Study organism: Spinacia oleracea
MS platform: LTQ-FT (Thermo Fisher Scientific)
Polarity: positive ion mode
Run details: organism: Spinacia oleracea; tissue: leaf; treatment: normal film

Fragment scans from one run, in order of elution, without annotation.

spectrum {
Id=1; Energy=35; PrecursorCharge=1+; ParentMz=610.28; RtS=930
#	mass/charge	height
1	174.16	37
2	195.08	197
3	236.12	81
4	365.18	145
5	366.22	40
6	368.22	111
7	397.24	975
8	398.24	265
9	436.07	142
10	448.15	1000
11	449.22	235
12	577.22	258
13	578.24	89
}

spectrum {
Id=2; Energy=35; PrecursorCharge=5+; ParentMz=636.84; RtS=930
#	mass/charge	height
1	279.80	313
2	613.67	216
3	616.22	218
4	617.29	199
5	619.30	254
6	621.25	318
7	624.57	452
8	744.97	202
9	749.28	211
10	771.17	266
11	869.24	230
12	875.23	1000
13	876.21	322
14	933.12	225
}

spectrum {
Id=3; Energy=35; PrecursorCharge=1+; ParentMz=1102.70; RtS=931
#	mass/charge	height
1	340.24	78
2	485.33	135
3	486.31	238
4	608.41	127
5	647.23	214
6	648.32	264
7	665.25	888
8	666.29	1000
9	746.30	118
10	892.36	81
11	1043.72	89
12	1044.45	264
13	1083.76	89
14	1084.58	346
}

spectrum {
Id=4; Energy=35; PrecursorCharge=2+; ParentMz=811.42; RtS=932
#	mass/charge	height
1	666.12	209
2	680.06	637
3	680.96	213
4	722.63	163
5	736.66	1000
6	737.47	375
7	788.15	178
8	793.21	89
9	794.08	72
10	1066.39	88
11	1164.55	145
12	1165.50	236
13	1221.63	70
14	1222.50	108
}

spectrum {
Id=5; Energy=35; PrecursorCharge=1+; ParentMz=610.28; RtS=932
#	mass/charge	height
1	174.19	34
2	195.07	163
3	224.15	31
4	236.20	80
5	365.23	145
6	366.24	40
7	368.19	109
8	397.23	914
9	398.23	215
10	436.06	127
11	448.15	1000
12	449.18	206
13	577.26	220
14	578.32	83
}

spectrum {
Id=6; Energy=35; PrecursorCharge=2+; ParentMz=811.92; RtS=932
#	mass/charge	height
1	666.26	245
2	667.03	102
3	680.25	776
4	681.00	267
5	723.00	261
6	736.75	1000
7	737.45	491
8	788.31	135
9	789.10	91
10	1066.49	98
11	1164.46	107
12	1165.47	233
13	1166.48	96
14	1222.51	126
}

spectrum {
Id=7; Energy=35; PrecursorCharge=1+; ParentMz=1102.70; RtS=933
#	mass/charge	height
1	339.18	92
2	485.38	71
3	486.31	141
4	607.05	65
5	608.23	142
6	647.27	250
7	648.31	142
8	665.23	711
9	666.22	1000
10	892.41	114
11	971.36	65
12	1043.84	69
13	1044.44	252
14	1084.52	248
}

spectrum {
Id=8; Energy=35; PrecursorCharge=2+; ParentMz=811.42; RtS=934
#	mass/charge	height
1	666.10	413
2	679.73	491
3	680.45	733
4	722.60	291
5	727.96	98
6	736.27	783
7	737.01	1000
8	788.03	231
9	793.10	111
10	1065.41	148
11	1164.45	304
12	1165.49	224
13	1221.50	167
14	1222.57	120
}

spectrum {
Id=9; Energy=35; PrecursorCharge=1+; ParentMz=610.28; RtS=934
#	mass/charge	height
1	174.11	35
2	195.10	163
3	236.14	110
4	365.20	152
5	366.19	46
6	368.18	100
7	397.22	981
8	398.26	254
9	434.22	35
10	436.06	140
11	448.14	1000
12	449.19	232
13	577.20	250
14	578.27	93
}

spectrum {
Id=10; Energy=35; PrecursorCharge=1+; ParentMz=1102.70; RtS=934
#	mass/charge	height
1	485.28	134
2	486.19	184
3	487.16	92
4	504.38	93
5	607.28	83
6	608.24	94
7	647.25	189
8	648.30	253
9	665.32	658
10	666.31	1000
11	892.34	73
12	893.47	97
13	1044.25	330
14	1084.62	326
}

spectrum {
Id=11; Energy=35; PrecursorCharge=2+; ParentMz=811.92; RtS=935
#	mass/charge	height
1	666.26	252
2	667.00	139
3	680.21	627
4	681.00	405
5	723.02	274
6	736.75	1000
7	737.43	606
8	788.26	139
9	788.89	114
10	793.60	114
11	1164.56	125
12	1165.54	277
13	1166.50	134
14	1222.46	133
}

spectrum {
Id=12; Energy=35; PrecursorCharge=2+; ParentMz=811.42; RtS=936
#	mass/charge	height
1	666.10	242
2	680.02	714
3	680.93	135
4	722.34	128
5	723.06	134
6	736.54	1000
7	737.46	200
8	788.08	163
9	793.11	94
10	1065.41	120
11	1164.43	195
12	1165.46	130
13	1221.47	112
14	1222.48	95
}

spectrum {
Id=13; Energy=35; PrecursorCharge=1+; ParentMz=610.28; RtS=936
#	mass/charge	height
1	174.19	37
2	195.07	182
3	236.19	96
4	365.23	126
5	366.26	51
6	368.22	106
7	397.20	1000
8	398.27	217
9	434.18	39
10	436.13	125
11	448.18	961
12	449.18	236
13	577.22	229
14	578.32	92
}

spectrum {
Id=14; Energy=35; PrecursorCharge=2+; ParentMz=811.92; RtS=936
#	mass/charge	height
1	666.53	245
2	680.20	616
3	680.95	306
4	722.75	176
5	727.96	123
6	736.77	1000
7	737.53	434
8	788.26	130
9	788.99	112
10	793.63	96
11	1066.48	93
12	1165.42	231
13	1166.45	117
14	1222.51	123
}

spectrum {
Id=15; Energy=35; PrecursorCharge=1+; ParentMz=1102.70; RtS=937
#	mass/charge	height
1	339.07	72
2	485.25	108
3	486.19	202
4	487.27	70
5	607.31	87
6	608.33	80
7	647.27	257
8	648.28	215
9	665.20	706
10	666.38	1000
11	892.38	126
12	1044.39	308
13	1083.92	83
14	1084.60	304
}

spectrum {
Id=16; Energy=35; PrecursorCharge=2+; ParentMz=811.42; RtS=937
#	mass/charge	height
1	666.07	411
2	679.75	605
3	680.43	739
4	722.38	178
5	723.01	228
6	727.73	110
7	736.31	986
8	736.98	1000
9	788.12	279
10	1065.41	132
11	1164.49	310
12	1165.46	257
13	1221.47	165
14	1222.51	128
}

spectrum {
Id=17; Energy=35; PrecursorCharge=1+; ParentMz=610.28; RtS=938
#	mass/charge	height
1	174.13	36
2	195.14	173
3	224.01	40
4	236.16	82
5	365.24	142
6	366.13	41
7	368.14	109
8	397.20	999
9	398.31	249
10	436.09	136
11	448.21	1000
12	449.32	232
13	577.21	209
14	578.23	81
}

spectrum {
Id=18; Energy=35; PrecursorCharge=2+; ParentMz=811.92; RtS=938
#	mass/charge	height
1	666.19	261
2	667.07	152
3	680.17	772
4	681.01	465
5	722.76	188
6	736.74	1000
7	737.57	672
8	788.54	225
9	793.70	143
10	1066.39	129
11	1164.50	123
12	1165.47	300
13	1166.48	140
14	1222.51	148
}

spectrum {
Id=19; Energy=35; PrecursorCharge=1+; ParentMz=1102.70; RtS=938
#	mass/charge	height
1	485.35	120
2	486.37	153
3	487.33	58
4	504.19	51
5	607.25	48
6	647.26	157
7	648.30	264
8	665.23	558
9	666.27	1000
10	893.41	69
11	971.56	51
12	1044.20	228
13	1084.05	49
14	1084.66	290
}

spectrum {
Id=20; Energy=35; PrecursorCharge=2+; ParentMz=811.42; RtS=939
#	mass/charge	height
1	666.07	410
2	679.73	635
3	680.48	669
4	722.59	299
5	736.33	1000
6	736.97	993
7	788.07	254
8	793.48	118
9	1065.43	153
10	1066.40	117
11	1164.40	331
12	1165.49	276
13	1221.48	202
14	1222.50	135
}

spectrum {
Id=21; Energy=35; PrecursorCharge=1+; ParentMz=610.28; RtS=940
#	mass/charge	height
1	195.09	173
2	236.21	97
3	365.22	138
4	366.29	53
5	368.13	107
6	397.23	968
7	398.23	235
8	436.15	136
9	437.20	34
10	448.20	1000
11	449.23	214
12	577.22	209
13	578.25	80
14	592.28	35
}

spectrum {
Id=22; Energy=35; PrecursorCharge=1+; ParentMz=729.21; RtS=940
#	mass/charge	height
1	356.11	651
2	396.87	438
3	414.79	551
4	464.27	537
5	480.19	960
6	542.11	664
7	596.52	575
8	597.26	1000
9	615.48	706
10	661.29	610
11	694.08	610
12	705.21	465
13	709.25	615
14	715.17	870
}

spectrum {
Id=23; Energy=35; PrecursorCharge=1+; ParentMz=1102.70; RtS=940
#	mass/charge	height
1	339.21	100
2	485.23	169
3	486.28	232
4	608.32	214
5	647.25	202
6	648.27	283
7	665.23	881
8	666.32	1000
9	892.57	96
10	893.54	73
11	971.37	97
12	989.57	77
13	1044.52	335
14	1084.63	394
}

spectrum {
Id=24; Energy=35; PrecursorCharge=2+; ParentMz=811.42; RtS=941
#	mass/charge	height
1	666.08	226
2	679.80	305
3	680.43	524
4	722.65	189
5	736.60	1000
6	737.41	162
7	788.20	168
8	793.51	65
9	1065.35	86
10	1066.45	64
11	1164.47	210
12	1165.52	158
13	1221.51	96
14	1222.53	104
}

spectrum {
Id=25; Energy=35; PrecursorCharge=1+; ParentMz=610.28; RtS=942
#	mass/charge	height
1	174.17	32
2	195.09	167
3	236.13	106
4	365.16	147
5	366.32	58
6	368.14	105
7	397.20	970
8	398.22	250
9	436.16	112
10	448.18	1000
11	449.17	241
12	577.22	243
13	578.29	84
}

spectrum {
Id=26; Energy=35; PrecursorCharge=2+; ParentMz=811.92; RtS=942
#	mass/charge	height
1	666.45	296
2	680.27	708
3	681.00	260
4	723.02	260
5	736.79	1000
6	737.49	425
7	788.36	145
8	789.05	96
9	794.05	89
10	1066.47	103
11	1164.50	99
12	1165.45	257
13	1166.44	90
14	1222.54	135
}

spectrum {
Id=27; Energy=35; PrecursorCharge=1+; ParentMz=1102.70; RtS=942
#	mass/charge	height
1	485.51	226
2	486.25	148
3	504.22	98
4	514.35	67
5	607.62	86
6	608.32	141
7	647.12	211
8	648.22	390
9	665.32	855
10	666.26	1000
11	892.31	83
12	893.32	96
13	1044.33	443
14	1084.58	481
}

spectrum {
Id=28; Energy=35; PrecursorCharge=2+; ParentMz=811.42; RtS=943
#	mass/charge	height
1	666.02	378
2	679.71	479
3	680.44	627
4	722.62	306
5	728.15	95
6	736.26	726
7	736.94	1000
8	788.06	246
9	793.17	116
10	1065.40	153
11	1164.52	304
12	1165.46	228
13	1221.49	149
14	1222.49	131
}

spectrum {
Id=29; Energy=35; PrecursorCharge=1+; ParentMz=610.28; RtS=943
#	mass/charge	height
1	195.07	176
2	236.11	76
3	365.16	139
4	366.16	51
5	368.16	128
6	397.25	1000
7	398.36	227
8	434.26	32
9	436.09	123
10	437.15	36
11	448.16	980
12	449.27	195
13	577.26	263
14	578.37	94
}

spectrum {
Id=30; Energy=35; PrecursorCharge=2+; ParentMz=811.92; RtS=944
#	mass/charge	height
1	666.25	157
2	680.24	502
3	681.03	218
4	722.80	117
5	723.57	83
6	728.13	79
7	736.93	1000
8	737.92	83
9	788.28	114
10	788.99	85
11	793.62	90
12	1164.42	80
13	1165.44	191
14	1222.55	104
}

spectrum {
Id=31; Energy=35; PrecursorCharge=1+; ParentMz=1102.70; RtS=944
#	mass/charge	height
1	339.03	65
2	485.25	144
3	486.29	193
4	608.32	95
5	647.24	268
6	648.36	255
7	665.23	916
8	666.33	1000
9	892.30	54
10	893.29	97
11	971.32	58
12	1043.48	67
13	1044.43	267
14	1084.60	275
}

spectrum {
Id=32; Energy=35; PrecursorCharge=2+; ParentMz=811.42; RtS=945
#	mass/charge	height
1	666.09	211
2	680.09	611
3	681.02	156
4	722.71	181
5	736.57	1000
6	737.45	170
7	788.11	143
8	793.62	84
9	1065.42	89
10	1066.42	71
11	1164.47	160
12	1165.49	153
13	1221.50	83
14	1222.50	96
}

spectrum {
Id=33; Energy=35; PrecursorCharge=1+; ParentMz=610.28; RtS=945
#	mass/charge	height
1	195.18	202
2	236.14	90
3	365.21	133
4	366.20	38
5	368.20	105
6	397.21	1000
7	398.17	253
8	434.16	35
9	436.09	125
10	448.21	993
11	449.21	263
12	577.18	219
13	578.23	94
14	592.24	33
}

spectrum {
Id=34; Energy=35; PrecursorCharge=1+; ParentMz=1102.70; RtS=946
#	mass/charge	height
1	339.24	98
2	485.31	171
3	486.23	181
4	607.45	86
5	608.40	80
6	633.22	72
7	647.21	208
8	648.19	312
9	665.24	790
10	666.25	1000
11	835.38	73
12	892.50	77
13	1044.43	327
14	1084.48	259
}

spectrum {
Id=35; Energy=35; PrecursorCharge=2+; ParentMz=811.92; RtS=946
#	mass/charge	height
1	666.20	249
2	666.97	132
3	680.19	737
4	680.84	277
5	723.05	282
6	728.13	116
7	736.75	1000
8	737.44	590
9	788.55	213
10	1066.44	137
11	1164.46	119
12	1165.51	295
13	1166.52	102
14	1222.44	148
}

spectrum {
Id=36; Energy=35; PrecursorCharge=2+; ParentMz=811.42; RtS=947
#	mass/charge	height
1	666.06	229
2	680.06	611
3	680.97	112
4	722.36	81
5	723.00	124
6	736.58	1000
7	737.43	144
8	788.05	157
9	1065.37	79
10	1066.38	67
11	1164.46	174
12	1165.52	144
13	1221.49	93
14	1222.50	80
}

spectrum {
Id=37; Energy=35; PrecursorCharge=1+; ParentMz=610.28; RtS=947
#	mass/charge	height
1	174.16	33
2	195.19	148
3	236.17	80
4	365.24	134
5	366.33	52
6	368.18	105
7	397.23	994
8	398.24	243
9	436.17	129
10	437.22	30
11	448.22	1000
12	449.29	219
13	577.20	231
14	578.28	74
}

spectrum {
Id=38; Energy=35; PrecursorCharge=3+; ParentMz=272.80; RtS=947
#	mass/charge	height
1	257.51	1000
2	258.69	37
3	336.20	512
}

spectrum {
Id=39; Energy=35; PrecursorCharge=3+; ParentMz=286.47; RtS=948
#	mass/charge	height
1	95.19	293
2	162.88	340
3	175.14	331
4	187.04	348
5	223.09	496
6	240.26	339
7	241.98	616
8	245.12	382
9	257.65	370
10	268.17	550
11	269.15	536
12	277.39	1000
13	344.90	344
14	462.22	433
}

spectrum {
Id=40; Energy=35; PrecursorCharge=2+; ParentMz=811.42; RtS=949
#	mass/charge	height
1	666.10	213
2	680.08	666
3	680.95	102
4	722.65	198
5	736.57	1000
6	737.41	147
7	787.79	86
8	788.50	101
9	793.18	64
10	1065.38	107
11	1164.50	189
12	1165.48	133
13	1221.45	104
14	1222.51	75
}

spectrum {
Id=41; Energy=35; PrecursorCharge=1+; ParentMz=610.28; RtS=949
#	mass/charge	height
1	195.16	163
2	236.24	85
3	365.19	115
4	366.28	42
5	368.22	100
6	397.21	972
7	398.24	254
8	434.23	39
9	436.04	133
10	437.09	44
11	448.13	1000
12	449.23	233
13	577.29	239
14	578.33	78
}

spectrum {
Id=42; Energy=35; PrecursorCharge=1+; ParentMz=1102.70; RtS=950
#	mass/charge	height
1	485.28	262
2	486.37	195
3	608.20	95
4	647.27	220
5	648.37	224
6	665.24	825
7	666.35	1000
8	746.21	93
9	892.39	114
10	893.35	119
11	971.23	88
12	989.37	103
13	1044.30	333
14	1084.39	470
}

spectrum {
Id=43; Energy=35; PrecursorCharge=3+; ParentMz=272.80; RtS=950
#	mass/charge	height
1	257.46	1000
2	258.19	85
3	336.15	489
}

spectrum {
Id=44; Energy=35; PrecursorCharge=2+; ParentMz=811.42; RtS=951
#	mass/charge	height
1	665.82	108
2	666.52	135
3	680.08	641
4	681.01	102
5	723.01	118
6	736.59	1000
7	737.45	184
8	788.57	114
9	793.41	85
10	1065.52	89
11	1164.48	188
12	1165.50	196
13	1221.46	102
14	1222.51	107
}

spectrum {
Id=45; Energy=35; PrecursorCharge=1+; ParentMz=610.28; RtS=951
#	mass/charge	height
1	174.18	33
2	195.22	186
3	236.23	77
4	365.17	139
5	366.22	57
6	368.07	110
7	397.18	992
8	398.19	230
9	436.15	117
10	448.19	1000
11	449.21	229
12	577.19	213
13	578.19	105
14	592.31	34
}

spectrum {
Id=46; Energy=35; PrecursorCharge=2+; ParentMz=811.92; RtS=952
#	mass/charge	height
1	665.96	120
2	666.66	251
3	680.17	646
4	680.98	386
5	722.96	243
6	736.74	1000
7	737.44	557
8	788.55	251
9	793.99	75
10	1066.40	109
11	1164.47	94
12	1165.51	262
13	1166.48	120
14	1222.55	150
}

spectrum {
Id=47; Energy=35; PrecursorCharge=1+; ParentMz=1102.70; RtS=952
#	mass/charge	height
1	485.40	110
2	486.31	165
3	487.28	82
4	504.25	79
5	607.18	117
6	608.27	111
7	647.15	151
8	648.33	291
9	665.24	600
10	666.29	1000
11	893.36	85
12	1044.16	267
13	1084.04	93
14	1084.66	277
}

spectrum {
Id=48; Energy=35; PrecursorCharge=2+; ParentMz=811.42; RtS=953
#	mass/charge	height
1	666.45	283
2	680.10	760
3	680.91	298
4	722.82	324
5	736.37	512
6	737.01	1000
7	737.92	98
8	788.17	193
9	1066.53	98
10	1164.44	151
11	1165.37	294
12	1166.44	100
13	1221.70	134
14	1222.60	133
}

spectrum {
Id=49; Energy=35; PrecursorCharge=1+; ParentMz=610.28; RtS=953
#	mass/charge	height
1	195.16	164
2	236.16	80
3	365.22	134
4	366.24	39
5	368.22	121
6	397.21	965
7	398.25	220
8	434.13	31
9	436.08	113
10	448.15	1000
11	449.14	199
12	577.25	217
13	578.33	72
}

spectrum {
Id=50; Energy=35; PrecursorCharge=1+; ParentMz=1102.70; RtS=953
#	mass/charge	height
1	485.30	136
2	486.23	168
3	487.15	55
4	598.41	49
5	607.44	48
6	608.40	112
7	647.24	191
8	648.21	261
9	665.23	782
10	666.22	1000
11	892.48	111
12	971.46	58
13	1044.30	266
14	1084.57	370
}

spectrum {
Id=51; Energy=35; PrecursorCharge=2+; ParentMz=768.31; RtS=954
#	mass/charge	height
1	658.17	44
2	669.13	60
3	677.99	110
4	687.03	156
5	722.15	46
6	725.94	50
7	730.94	76
8	736.57	56
9	739.92	79
10	741.30	49
11	741.96	112
12	745.50	332
13	750.53	1000
14	754.37	472
}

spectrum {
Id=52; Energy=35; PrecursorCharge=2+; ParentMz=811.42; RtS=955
#	mass/charge	height
1	666.04	330
2	679.71	509
3	680.46	792
4	722.64	307
5	727.75	147
6	736.39	1000
7	737.05	872
8	788.16	248
9	1065.48	136
10	1066.46	115
11	1164.46	298
12	1165.48	266
13	1221.51	167
14	1222.50	154
}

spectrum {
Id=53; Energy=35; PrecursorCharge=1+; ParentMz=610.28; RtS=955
#	mass/charge	height
1	174.09	39
2	195.15	165
3	236.14	88
4	365.22	118
5	366.26	47
6	368.14	109
7	397.22	914
8	398.32	212
9	436.12	124
10	448.18	1000
11	449.19	211
12	577.20	226
13	578.23	88
14	592.31	36
}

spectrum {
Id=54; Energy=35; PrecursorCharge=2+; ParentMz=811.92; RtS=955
#	mass/charge	height
1	666.58	270
2	680.25	689
3	681.01	270
4	722.81	169
5	723.56	115
6	736.79	1000
7	737.50	501
8	788.43	214
9	793.53	128
10	1066.45	105
11	1164.45	119
12	1165.48	252
13	1166.49	99
14	1222.59	121
}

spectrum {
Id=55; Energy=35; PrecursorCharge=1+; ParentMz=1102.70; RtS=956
#	mass/charge	height
1	339.09	60
2	485.27	144
3	486.24	158
4	487.15	127
5	608.31	130
6	647.22	218
7	648.32	186
8	665.21	765
9	666.36	1000
10	892.25	100
11	893.36	148
12	971.46	66
13	1044.35	463
14	1084.60	298
}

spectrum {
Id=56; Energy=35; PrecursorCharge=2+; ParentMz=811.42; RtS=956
#	mass/charge	height
1	666.06	300
2	679.77	566
3	680.48	586
4	722.58	257
5	736.24	818
6	736.95	1000
7	788.08	236
8	793.46	114
9	1065.43	117
10	1066.47	110
11	1164.47	296
12	1165.47	194
13	1221.51	172
14	1222.54	139
}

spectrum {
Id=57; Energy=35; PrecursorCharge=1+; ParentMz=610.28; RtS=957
#	mass/charge	height
1	195.19	171
2	224.23	31
3	236.14	89
4	365.23	152
5	366.24	49
6	368.22	102
7	397.24	1000
8	398.26	230
9	436.09	127
10	448.21	991
11	449.26	230
12	577.23	226
13	578.33	78
14	592.22	34
}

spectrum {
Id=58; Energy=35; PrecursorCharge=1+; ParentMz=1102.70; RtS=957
#	mass/charge	height
1	339.24	106
2	485.52	170
3	486.29	158
4	487.21	99
5	607.18	75
6	608.19	86
7	647.25	168
8	648.31	305
9	665.37	875
10	666.27	1000
11	892.35	129
12	893.21	78
13	1044.44	354
14	1084.59	476
}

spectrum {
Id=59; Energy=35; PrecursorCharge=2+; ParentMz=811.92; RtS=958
#	mass/charge	height
1	666.18	222
2	666.93	96
3	680.18	708
4	680.97	323
5	722.92	282
6	736.73	1000
7	737.45	526
8	788.52	203
9	793.43	84
10	1066.43	98
11	1164.51	111
12	1165.52	260
13	1166.47	109
14	1222.46	144
}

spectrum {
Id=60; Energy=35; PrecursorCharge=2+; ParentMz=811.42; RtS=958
#	mass/charge	height
1	665.89	175
2	666.52	169
3	679.79	510
4	680.48	562
5	722.69	264
6	736.24	722
7	736.97	1000
8	788.02	235
9	793.19	108
10	1065.42	121
11	1164.52	259
12	1165.49	214
13	1221.47	150
14	1222.49	117
}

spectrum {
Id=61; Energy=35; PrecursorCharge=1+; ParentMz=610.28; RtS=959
#	mass/charge	height
1	195.14	171
2	236.15	95
3	365.20	141
4	366.37	47
5	368.13	108
6	397.23	1000
7	398.30	260
8	434.18	33
9	436.07	137
10	448.21	987
11	449.23	241
12	577.22	200
13	578.33	91
14	592.22	36
}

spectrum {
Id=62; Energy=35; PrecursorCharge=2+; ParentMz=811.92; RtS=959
#	mass/charge	height
1	666.18	194
2	667.00	107
3	680.23	638
4	681.04	260
5	722.80	142
6	728.04	84
7	736.46	231
8	737.07	1000
9	788.36	130
10	789.04	90
11	1164.47	105
12	1165.48	221
13	1166.51	86
14	1222.52	120
}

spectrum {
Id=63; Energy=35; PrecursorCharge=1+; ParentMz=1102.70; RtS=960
#	mass/charge	height
1	339.18	93
2	485.21	113
3	486.21	182
4	487.25	92
5	607.10	71
6	608.27	155
7	647.27	209
8	648.26	254
9	665.22	797
10	666.29	1000
11	892.36	117
12	971.35	80
13	1044.38	202
14	1084.61	351
}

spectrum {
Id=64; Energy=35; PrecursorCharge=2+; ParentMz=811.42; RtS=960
#	mass/charge	height
1	666.09	250
2	666.88	96
3	680.08	786
4	680.93	239
5	723.06	157
6	736.26	445
7	736.94	1000
8	788.15	177
9	793.55	124
10	1065.45	112
11	1066.45	104
12	1164.45	177
13	1165.44	238
14	1222.49	133
}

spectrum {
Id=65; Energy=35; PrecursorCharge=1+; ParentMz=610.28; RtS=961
#	mass/charge	height
1	195.17	190
2	236.15	82
3	365.28	126
4	366.32	44
5	368.24	105
6	397.28	993
7	398.28	228
8	436.08	128
9	437.23	35
10	448.20	1000
11	449.29	246
12	577.28	247
13	578.27	89
}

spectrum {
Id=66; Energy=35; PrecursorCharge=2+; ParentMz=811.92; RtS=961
#	mass/charge	height
1	666.24	238
2	666.98	104
3	680.24	732
4	681.03	303
5	722.98	271
6	736.79	1000
7	737.52	448
8	788.33	132
9	793.57	109
10	1066.39	109
11	1164.47	113
12	1165.54	235
13	1166.46	103
14	1222.54	120
}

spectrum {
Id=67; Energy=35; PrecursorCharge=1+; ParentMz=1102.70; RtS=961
#	mass/charge	height
1	339.12	117
2	485.32	209
3	486.17	225
4	607.23	108
5	608.32	202
6	647.33	295
7	648.26	304
8	665.28	758
9	666.35	1000
10	892.30	94
11	893.36	105
12	1044.35	265
13	1083.89	103
14	1084.66	372
}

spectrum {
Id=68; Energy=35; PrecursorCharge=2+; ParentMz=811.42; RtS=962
#	mass/charge	height
1	666.14	212
2	680.12	625
3	680.93	99
4	722.63	174
5	736.59	1000
6	737.47	170
7	788.16	143
8	793.52	93
9	1065.43	81
10	1164.43	148
11	1165.48	166
12	1166.43	74
13	1221.52	71
14	1222.53	79
}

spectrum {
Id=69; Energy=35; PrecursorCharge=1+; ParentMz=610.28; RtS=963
#	mass/charge	height
1	174.07	43
2	195.18	183
3	224.13	36
4	236.13	84
5	365.31	145
6	366.31	41
7	368.16	125
8	397.25	990
9	398.22	226
10	436.09	145
11	448.18	1000
12	449.21	215
13	577.25	241
14	578.24	90
}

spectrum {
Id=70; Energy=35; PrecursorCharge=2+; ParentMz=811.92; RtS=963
#	mass/charge	height
1	666.54	192
2	680.23	524
3	681.01	191
4	722.76	123
5	736.92	1000
6	737.94	69
7	788.31	110
8	788.96	79
9	793.61	68
10	1066.49	69
11	1164.49	87
12	1165.51	194
13	1166.51	64
14	1222.52	105
}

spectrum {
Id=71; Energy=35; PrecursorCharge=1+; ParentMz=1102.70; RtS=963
#	mass/charge	height
1	485.30	186
2	486.26	280
3	487.28	64
4	607.37	151
5	647.30	183
6	648.34	378
7	665.24	813
8	666.31	1000
9	892.37	91
10	893.32	81
11	971.40	89
12	1044.05	265
13	1044.65	93
14	1084.51	370
}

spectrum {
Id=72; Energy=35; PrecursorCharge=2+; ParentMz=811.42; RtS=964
#	mass/charge	height
1	666.09	229
2	679.75	241
3	680.45	459
4	722.67	180
5	727.69	76
6	736.63	1000
7	737.43	173
8	788.51	170
9	793.19	84
10	1065.31	88
11	1164.44	153
12	1165.46	167
13	1221.50	89
14	1222.45	97
}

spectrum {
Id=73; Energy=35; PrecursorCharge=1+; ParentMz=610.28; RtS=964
#	mass/charge	height
1	195.11	166
2	236.23	80
3	365.20	133
4	366.25	46
5	368.14	105
6	397.21	1000
7	398.21	220
8	436.12	114
9	448.21	971
10	449.25	210
11	577.23	236
12	578.19	80
}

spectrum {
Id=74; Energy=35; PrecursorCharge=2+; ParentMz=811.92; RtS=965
#	mass/charge	height
1	666.62	236
2	680.23	791
3	681.00	268
4	722.82	188
5	723.52	104
6	736.74	1000
7	737.47	537
8	788.30	154
9	789.02	110
10	1066.48	104
11	1164.57	135
12	1165.51	258
13	1166.52	101
14	1222.53	134
}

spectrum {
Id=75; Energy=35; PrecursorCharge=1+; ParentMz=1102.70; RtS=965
#	mass/charge	height
1	339.06	108
2	485.24	110
3	486.26	194
4	607.30	75
5	608.17	95
6	647.40	150
7	648.31	224
8	665.22	496
9	666.32	1000
10	893.38	127
11	971.40	83
12	989.42	121
13	1044.33	372
14	1084.51	386
}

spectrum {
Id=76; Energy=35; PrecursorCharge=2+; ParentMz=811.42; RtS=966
#	mass/charge	height
1	666.07	354
2	679.79	594
3	680.49	699
4	722.69	301
5	727.68	97
6	736.23	639
7	736.97	1000
8	788.11	233
9	793.47	156
10	1065.38	161
11	1164.43	280
12	1165.45	241
13	1221.55	144
14	1222.50	127
}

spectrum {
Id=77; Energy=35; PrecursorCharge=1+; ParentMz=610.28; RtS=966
#	mass/charge	height
1	174.20	33
2	195.07	186
3	236.10	79
4	365.18	155
5	366.24	45
6	368.14	120
7	397.20	974
8	398.26	240
9	436.10	132
10	437.10	35
11	448.15	1000
12	449.18	251
13	577.23	243
14	578.33	93
}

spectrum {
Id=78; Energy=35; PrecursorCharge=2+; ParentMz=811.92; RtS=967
#	mass/charge	height
1	666.21	212
2	666.96	91
3	680.21	581
4	680.99	306
5	722.83	197
6	736.78	1000
7	737.49	409
8	788.64	223
9	793.53	84
10	1066.36	84
11	1164.49	107
12	1165.49	188
13	1166.52	95
14	1222.48	119
}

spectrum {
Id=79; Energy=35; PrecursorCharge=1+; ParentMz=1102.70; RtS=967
#	mass/charge	height
1	485.23	159
2	486.17	192
3	487.25	72
4	607.17	126
5	608.30	127
6	647.23	214
7	648.20	291
8	665.17	798
9	666.18	1000
10	835.08	74
11	892.22	153
12	893.22	78
13	1044.33	379
14	1084.45	302
}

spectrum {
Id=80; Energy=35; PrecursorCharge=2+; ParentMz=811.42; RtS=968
#	mass/charge	height
1	665.77	138
2	666.52	148
3	680.02	729
4	680.91	151
5	722.60	189
6	736.54	1000
7	737.52	232
8	788.05	179
9	1065.37	89
10	1066.34	59
11	1164.48	232
12	1165.50	148
13	1221.46	104
14	1222.53	100
}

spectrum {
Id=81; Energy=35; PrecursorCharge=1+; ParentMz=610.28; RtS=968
#	mass/charge	height
1	174.20	35
2	195.05	158
3	236.25	88
4	365.21	128
5	366.38	44
6	368.18	123
7	397.25	967
8	398.34	257
9	436.23	114
10	448.18	1000
11	449.20	246
12	577.22	215
13	578.22	95
}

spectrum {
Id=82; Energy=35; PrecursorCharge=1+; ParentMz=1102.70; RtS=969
#	mass/charge	height
1	339.29	76
2	485.23	101
3	486.26	195
4	487.32	72
5	504.22	64
6	607.36	103
7	608.38	184
8	647.22	153
9	648.27	181
10	665.25	737
11	666.33	1000
12	893.49	89
13	1044.19	266
14	1084.56	405
}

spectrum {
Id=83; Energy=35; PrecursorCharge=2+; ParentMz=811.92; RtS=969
#	mass/charge	height
1	666.28	232
2	680.25	660
3	681.05	327
4	723.15	209
5	736.78	1000
6	737.48	467
7	788.49	255
8	794.04	89
9	1066.42	106
10	1164.51	119
11	1165.48	222
12	1166.51	117
13	1222.52	120
14	1223.47	74
}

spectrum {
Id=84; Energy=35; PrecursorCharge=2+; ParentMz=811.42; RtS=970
#	mass/charge	height
1	665.80	94
2	666.53	165
3	680.11	617
4	680.95	186
5	723.02	159
6	736.65	1000
7	737.47	231
8	788.27	196
9	793.20	83
10	1065.43	72
11	1164.45	143
12	1165.50	193
13	1221.51	95
14	1222.54	88
}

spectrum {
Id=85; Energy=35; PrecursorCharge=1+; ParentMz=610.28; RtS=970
#	mass/charge	height
1	195.10	178
2	236.22	98
3	365.19	160
4	366.15	57
5	368.14	111
6	397.20	969
7	398.22	240
8	436.14	139
9	448.18	1000
10	449.21	258
11	577.25	242
12	578.19	103
13	591.19	34
14	592.20	37
}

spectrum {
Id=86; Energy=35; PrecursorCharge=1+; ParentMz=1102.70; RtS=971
#	mass/charge	height
1	339.04	68
2	485.17	165
3	486.21	226
4	487.28	71
5	504.31	63
6	607.31	98
7	608.31	115
8	647.19	214
9	648.37	175
10	665.23	775
11	666.20	1000
12	893.33	64
13	1044.37	379
14	1084.57	404
}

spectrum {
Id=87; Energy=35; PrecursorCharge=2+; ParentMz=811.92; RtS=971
#	mass/charge	height
1	666.24	210
2	680.26	725
3	681.01	305
4	722.82	159
5	723.53	98
6	736.79	1000
7	737.51	455
8	788.33	155
9	789.00	108
10	1066.41	108
11	1164.47	104
12	1165.50	244
13	1166.46	112
14	1222.55	143
}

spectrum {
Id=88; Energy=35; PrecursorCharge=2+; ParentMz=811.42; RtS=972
#	mass/charge	height
1	665.86	120
2	666.51	170
3	679.77	394
4	680.49	490
5	722.64	177
6	736.60	1000
7	737.41	168
8	787.71	77
9	788.48	125
10	1065.38	99
11	1164.48	197
12	1165.45	149
13	1221.49	103
14	1222.49	87
}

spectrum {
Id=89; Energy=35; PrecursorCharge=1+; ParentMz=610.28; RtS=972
#	mass/charge	height
1	195.16	168
2	236.17	82
3	365.23	143
4	366.28	42
5	368.15	115
6	397.23	896
7	398.33	250
8	434.27	30
9	436.05	123
10	448.19	1000
11	449.31	203
12	577.30	226
13	578.31	70
14	592.28	38
}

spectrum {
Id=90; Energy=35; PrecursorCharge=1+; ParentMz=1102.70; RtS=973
#	mass/charge	height
1	339.07	87
2	485.31	151
3	486.30	192
4	487.32	88
5	608.31	82
6	647.20	223
7	648.27	248
8	665.16	730
9	666.23	1000
10	746.08	75
11	892.42	70
12	893.24	71
13	1044.21	344
14	1084.60	371
}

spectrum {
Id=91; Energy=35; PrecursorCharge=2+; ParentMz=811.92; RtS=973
#	mass/charge	height
1	666.20	237
2	667.00	128
3	680.15	673
4	680.87	309
5	681.48	140
6	723.01	255
7	736.74	1000
8	737.43	662
9	788.57	266
10	794.12	94
11	1164.44	110
12	1165.47	294
13	1166.45	162
14	1222.54	114
}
